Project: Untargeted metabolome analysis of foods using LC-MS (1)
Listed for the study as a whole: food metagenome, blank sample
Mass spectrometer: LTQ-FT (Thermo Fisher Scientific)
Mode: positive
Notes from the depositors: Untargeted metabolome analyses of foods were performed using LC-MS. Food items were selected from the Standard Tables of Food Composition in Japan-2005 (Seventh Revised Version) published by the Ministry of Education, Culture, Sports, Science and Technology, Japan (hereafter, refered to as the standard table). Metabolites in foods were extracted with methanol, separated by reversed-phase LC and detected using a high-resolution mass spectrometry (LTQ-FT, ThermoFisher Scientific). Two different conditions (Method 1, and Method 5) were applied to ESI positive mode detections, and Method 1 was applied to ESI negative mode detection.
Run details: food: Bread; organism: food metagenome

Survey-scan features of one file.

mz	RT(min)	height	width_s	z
670.855	42.64	2.6e4	9	2
913.488	42.64	2.5e4	15	-
763.679	42.64	2.4e4	7	-
883.756	42.70	3.3e4	7	-
1381.024	42.73	2.4e4	15	-
778.360	42.76	3.3e4	11	2
910.474	42.80	2.6e4	12	-
498.261	42.87	5.2e4	20	-
613.829	42.87	4.4e4	32	-
783.601	42.87	2.4e4	13	-
394.610	42.87	2.3e4	17	-
424.966	42.87	2.3e4	17	-
438.239	42.90	1.2e5	17	1
1169.521	42.90	3.0e4	21	-
681.705	42.90	2.8e4	8	-
650.685	42.94	5.7e4	13	3
613.821	42.94	4.0e4	36	-
1057.285	42.94	2.9e4	17	-
766.206	42.94	2.6e4	11	-
1057.474	42.94	2.6e4	13	-
783.438	42.94	2.4e4	23	3
424.956	42.94	2.4e4	26	-
783.606	42.97	5.1e4	19	-
690.552	42.97	4.3e4	26	-
671.804	42.97	3.1e4	21	-
724.658	42.97	3.0e4	13	-
1127.966	42.97	2.7e4	15	-
552.444	42.97	2.7e4	40	-
783.938	43.01	2.6e4	21	-
832.444	43.01	2.4e4	12	-
1146.316	43.04	2.7e4	15	-
1001.860	43.08	3.8e4	17	-
1135.179	43.08	3.3e4	14	-
1135.581	43.08	3.2e4	21	-
813.710	43.08	2.9e4	8	-
1064.414	43.11	5.5e4	8	-
690.537	43.11	5.3e4	50	-
613.811	43.11	4.9e4	38	-
1216.409	43.11	4.3e4	14	-
552.435	43.11	3.2e4	46	-
